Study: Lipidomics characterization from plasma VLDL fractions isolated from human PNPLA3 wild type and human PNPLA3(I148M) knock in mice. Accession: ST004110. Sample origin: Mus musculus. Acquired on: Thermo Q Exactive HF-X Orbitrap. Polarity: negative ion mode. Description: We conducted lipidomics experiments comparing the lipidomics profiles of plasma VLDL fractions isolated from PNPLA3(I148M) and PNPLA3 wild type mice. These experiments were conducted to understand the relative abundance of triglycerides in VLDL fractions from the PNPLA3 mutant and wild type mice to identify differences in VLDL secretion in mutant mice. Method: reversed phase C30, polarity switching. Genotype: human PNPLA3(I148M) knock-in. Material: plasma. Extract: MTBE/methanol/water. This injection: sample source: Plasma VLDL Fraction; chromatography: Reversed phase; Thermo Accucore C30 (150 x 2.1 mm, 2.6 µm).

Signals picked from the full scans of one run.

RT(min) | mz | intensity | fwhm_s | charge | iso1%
12.27 | 456.8982 | 2.9e5 | 11 | - | -
12.27 | 398.8870 | 2.7e5 | 6 | - | -
12.27 | 584.8415 | 2.4e5 | 11 | - | -
12.27 | 456.9608 | 2.2e5 | 6 | - | -
12.28 | 538.8612 | 7.1e5 | 11 | 1 | 16
12.28 | 554.8741 | 6.1e5 | 11 | 1 | 18
12.28 | 396.8915 | 6.1e5 | 6 | - | -
12.28 | 249.0503 | 4.9e5 | 10 | - | -
12.28 | 472.9362 | 3.5e5 | 11 | 1 | 23
12.28 | 480.9609 | 2.3e5 | 11 | 2 | 33
12.28 | 572.8224 | 2.2e5 | 11 | - | -
12.30 | 426.9682 | 1.1e6 | 11 | - | -
12.30 | 504.9006 | 1.1e6 | 11 | - | -
12.30 | 249.0466 | 8.8e5 | 17 | - | -
12.30 | 516.9190 | 8.5e5 | 11 | - | -
12.30 | 552.8774 | 7.2e5 | 11 | - | -
12.30 | 482.9579 | 4.9e5 | 11 | - | -
12.30 | 484.9550 | 4.6e5 | 11 | 1 | 18
12.30 | 514.9218 | 3.1e5 | 11 | - | -
12.30 | 508.8945 | 2.8e5 | 11 | - | -
12.30 | 466.9449 | 2.8e5 | 11 | 2 | 31
12.30 | 506.8720 | 2.6e5 | 11 | 1 | 23
12.30 | 548.8832 | 2.3e5 | 10 | - | -
12.31 | 248.9008 | 9.6e5 | 15 | - | -
12.31 | 344.9795 | 8.4e5 | 19 | 1 | 8
12.31 | 506.8975 | 6.5e5 | 11 | - | -
12.31 | 550.8804 | 5.7e5 | 11 | 1 | 16
12.31 | 500.9066 | 3.8e5 | 11 | - | -
12.31 | 492.8564 | 3.3e5 | 11 | - | -
12.31 | 458.8949 | 3.2e5 | 11 | - | -
12.31 | 262.0751 | 2.9e5 | 11 | - | -
12.31 | 542.8558 | 2.6e5 | 10 | - | -
12.31 | 522.9102 | 2.5e5 | 11 | - | -
12.33 | 470.9393 | 5.5e5 | 11 | 1 | 20
12.33 | 248.8962 | 3.8e5 | 7 | - | -
12.34 | 782.6399 | 5.6e6 | 10 | 1 | 46
12.34 | 249.0080 | 2.9e5 | 6 | - | -
12.34 | 781.6337 | 2.4e5 | 11 | - | -
12.36 | 850.6269 | 2.7e5 | 11 | 1 | 65
12.36 | 777.6355 | 2.5e5 | 12 | 1 | 56
12.39 | 740.5484 | 7.8e6 | 7 | 1 | 44
12.39 | 808.5367 | 3.2e5 | 6 | 1 | 52
12.40 | 248.9041 | 7.1e5 | 17 | - | -
12.40 | 739.5419 | 5.3e5 | 7 | - | -
12.40 | 371.1191 | 3.0e5 | 16 | - | -
12.41 | 606.8494 | 2.5e5 | 17 | - | -
12.43 | 248.8965 | 4.6e5 | 5 | - | -
12.56 | 249.0430 | 7.0e5 | 12 | - | -
12.61 | 248.9018 | 8.3e5 | 29 | - | -
12.65 | 378.9188 | 2.4e5 | 13 | - | -
12.74 | 346.8722 | 1.7e6 | 14 | - | -
12.76 | 348.8700 | 1.2e6 | 26 | - | -
12.77 | 248.9495 | 3.1e5 | 11 | - | -
12.79 | 350.8676 | 2.5e5 | 8 | - | -
12.85 | 802.5624 | 2.4e5 | 10 | 1 | 58
12.99 | 248.8998 | 7.4e5 | 12 | - | -
13.08 | 231.9317 | 1.9e6 | 4 | - | -
13.10 | 249.0468 | 8.1e5 | 30 | - | -
13.12 | 248.8972 | 5.6e5 | 16 | - | -
13.17 | 933.5819 | 2.7e5 | 10 | 1 | 52
13.17 | 343.1240 | 2.2e5 | 14 | - | -
13.18 | 426.9683 | 7.0e5 | 16 | 1 | 14
13.18 | 518.9163 | 2.3e5 | 16 | 1 | 32
13.18 | 618.8682 | 2.3e5 | 42 | - | -
13.20 | 797.6063 | 2.5e7 | 10 | 1 | 46
13.20 | 329.1084 | 2.1e6 | 20 | 1 | 11
13.20 | 796.6001 | 1.5e6 | 10 | - | -
13.20 | 865.5937 | 1.1e6 | 11 | 1 | 46
13.20 | 552.8777 | 2.6e5 | 11 | - | -
13.20 | 737.5834 | 2.4e5 | 11 | 1 | 56
13.21 | 516.9192 | 2.4e5 | 14 | - | -
13.23 | 371.1190 | 4.0e5 | 20 | - | -
13.23 | 502.9034 | 3.2e5 | 11 | 1 | 20
13.23 | 570.8910 | 2.7e5 | 34 | 1 | 20
13.24 | 584.9067 | 2.4e5 | 40 | - | -
13.24 | 506.8972 | 2.3e5 | 12 | - | -
13.25 | 383.0802 | 4.3e5 | 31 | 1 | 12
13.27 | 620.8648 | 2.8e5 | 86 | 1 | 28
13.28 | 248.9012 | 8.2e5 | 10 | - | -
13.31 | 248.9448 | 3.1e5 | 56 | - | -
13.33 | 346.8723 | 2.1e6 | 5 | - | -
13.33 | 560.8765 | 4.5e5 | 7 | - | -
13.33 | 498.7860 | 4.4e5 | 5 | - | -
13.33 | 358.8994 | 3.1e5 | 17 | - | -
13.33 | 350.8680 | 2.7e5 | 7 | - | -
13.33 | 312.9113 | 2.6e5 | 12 | - | -
13.33 | 562.8747 | 2.3e5 | 8 | - | -
13.34 | 231.9317 | 1.7e6 | 6 | - | -
13.34 | 348.8701 | 1.5e6 | 7 | - | -
13.34 | 539.7881 | 1.2e6 | 4 | - | -
13.34 | 500.7855 | 1.2e6 | 5 | - | -
13.34 | 352.8542 | 8.6e5 | 8 | - | -
13.34 | 511.7930 | 7.0e5 | 5 | - | -
13.34 | 356.9013 | 6.5e5 | 13 | - | -
13.34 | 469.7818 | 6.5e5 | 5 | - | -
13.34 | 348.8596 | 4.2e5 | 7 | - | -
13.34 | 496.7909 | 2.6e5 | 5 | - | -
13.34 | 225.8971 | 2.3e5 | 7 | - | -
13.36 | 249.0462 | 8.5e5 | 32 | - | -
13.37 | 248.8979 | 7.5e5 | 9 | - | -
13.40 | 248.9051 | 6.4e5 | 14 | - | -
13.50 | 709.5537 | 1.8e6 | 7 | 1 | 41
13.55 | 249.0427 | 6.2e5 | 15 | - | -
13.65 | 248.8985 | 7.0e5 | 5 | - | -
13.74 | 248.9050 | 5.9e5 | 15 | - | -
13.74 | 337.9064 | 2.6e5 | 209 | - | -
13.77 | 249.0022 | 3.1e5 | 32 | - | -
13.80 | 249.0433 | 7.4e5 | 9 | - | -
13.82 | 248.8998 | 8.0e5 | 6 | - | -
13.82 | 248.9445 | 3.2e5 | 29 | - | -
13.82 | 663.5696 | 3.1e5 | 16 | 1 | 48
13.82 | 249.0514 | 2.5e5 | 5 | - | -
13.89 | 248.9539 | 3.4e5 | 4 | - | -
13.95 | 248.9038 | 6.9e5 | 10 | - | -
13.95 | 248.9494 | 2.4e5 | 41 | - | -
13.96 | 249.0467 | 8.3e5 | 11 | - | -
14.07 | 249.0487 | 6.5e5 | 5 | - | -
14.11 | 248.8978 | 6.2e5 | 10 | - | -
14.17 | 248.9062 | 3.3e5 | 5 | - | -
14.26 | 249.0415 | 6.0e5 | 8 | - | -
14.26 | 296.9820 | 2.9e5 | 74 | - | -
14.28 | 248.9021 | 8.3e5 | 8 | - | -
14.28 | 212.9108 | 4.8e5 | 4 | - | -
14.36 | 249.0064 | 3.3e5 | 98 | - | -
14.38 | 248.9405 | 3.4e5 | 55 | - | -
14.44 | 249.0409 | 4.0e5 | 5 | - | -
14.47 | 1017.8398 | 2.7e5 | 8 | - | -
14.50 | 1027.8685 | 2.8e6 | 8 | 1 | 67
14.50 | 1095.8557 | 5.4e5 | 7 | 1 | 69
14.53 | 1007.8990 | 3.3e5 | 9 | 1 | 76
14.53 | 378.9188 | 2.3e5 | 29 | - | -
14.55 | 248.9048 | 6.2e5 | 12 | - | -
14.67 | 248.8981 | 6.8e5 | 9 | - | -
14.69 | 248.9448 | 2.8e5 | 16 | - | -
14.72 | 249.0500 | 5.3e5 | 10 | - | -
14.72 | 249.0412 | 4.2e5 | 5 | - | -
14.73 | 248.9406 | 3.1e5 | 47 | - | -
14.73 | 249.0022 | 2.6e5 | 48 | - | -
14.88 | 248.9049 | 6.2e5 | 11 | - | -
14.89 | 249.0455 | 8.6e5 | 45 | - | -
14.94 | 248.8976 | 6.1e5 | 10 | - | -
15.00 | 212.9106 | 7.1e5 | 4 | - | -
15.13 | 248.9495 | 2.4e5 | 52 | - | -
15.16 | 248.9048 | 5.5e5 | 5 | - | -
15.22 | 248.9448 | 2.8e5 | 41 | - | -
15.23 | 249.0427 | 5.9e5 | 5 | - | -
15.36 | 249.0477 | 7.5e5 | 11 | - | -
15.48 | 249.0063 | 3.1e5 | 27 | - | -
15.53 | 249.0490 | 6.5e5 | 11 | - | -
15.66 | 249.0416 | 4.8e5 | 6 | - | -
15.78 | 212.9107 | 2.8e5 | 5 | - | -
15.82 | 235.9262 | 4.1e6 | 63 | - | -
15.82 | 231.9317 | 2.3e6 | 4 | - | -
15.82 | 346.8724 | 1.5e6 | 4 | - | -
15.82 | 348.8701 | 1.1e6 | 4 | - | -
15.82 | 352.8543 | 5.8e5 | 6 | - | -
15.82 | 233.9308 | 3.2e5 | 19 | - | -
15.82 | 560.8764 | 3.1e5 | 7 | - | -
15.82 | 299.9193 | 3.1e5 | 4 | - | -
15.82 | 350.8684 | 2.2e5 | 3 | - | -
15.94 | 248.9644 | 1.3e6 | 10 | - | -
16.10 | 248.8985 | 7.3e5 | 8 | - | -
16.17 | 346.8723 | 1.2e6 | 4 | - | -
16.17 | 348.8699 | 8.2e5 | 4 | - | -
16.19 | 248.9406 | 3.2e5 | 157 | - | -
16.33 | 248.9016 | 8.9e5 | 68 | - | -
16.35 | 248.9049 | 5.1e5 | 11 | - | -
16.39 | 248.9451 | 3.2e5 | 38 | - | -
16.42 | 249.0061 | 3.1e5 | 52 | - | -
16.45 | 242.9437 | 5.4e5 | 438 | - | -
16.51 | 249.0455 | 8.4e5 | 121 | - | -
16.52 | 248.9494 | 2.4e5 | 75 | - | -
16.88 | 248.9042 | 5.8e5 | 11 | - | -
16.89 | 249.0418 | 5.5e5 | 17 | - | -
16.92 | 249.0067 | 3.6e5 | 34 | - | -
17.01 | 257.9396 | 3.5e5 | 223 | - | -
17.02 | 346.8724 | 8.8e5 | 4 | - | -
17.02 | 348.8701 | 7.2e5 | 4 | - | -
17.02 | 356.9016 | 3.0e5 | 4 | - | -
17.02 | 560.8766 | 2.6e5 | 6 | - | -
17.07 | 248.9058 | 3.6e5 | 11 | - | -
17.10 | 249.0425 | 6.0e5 | 9 | - | -
17.11 | 713.6222 | 6.3e5 | 8 | 1 | 59
17.11 | 781.6102 | 3.8e5 | 6 | 1 | 44
17.18 | 249.0060 | 3.5e5 | 60 | - | -
17.20 | 346.8724 | 6.5e5 | 4 | - | -
17.26 | 249.0508 | 3.6e5 | 5 | - | -
17.27 | 249.0422 | 6.4e5 | 8 | - | -
17.27 | 348.8700 | 6.0e5 | 4 | - | -
17.33 | 249.0021 | 3.1e5 | 121 | - | -
17.59 | 248.9616 | 3.4e6 | 366 | - | -
17.68 | 248.9043 | 6.3e5 | 10 | - | -
17.68 | 248.8958 | 3.1e5 | 5 | - | -
17.70 | 310.9313 | 2.6e5 | 396 | - | -
17.80 | 348.8701 | 4.0e5 | 8 | - | -
17.82 | 346.8723 | 5.4e5 | 5 | - | -
17.83 | 248.9495 | 2.8e5 | 11 | - | -
17.85 | 481.4636 | 2.6e5 | 99 | - | -
17.91 | 557.8340 | 3.9e5 | 5 | - | -
17.91 | 352.8541 | 2.2e5 | 15 | - | -
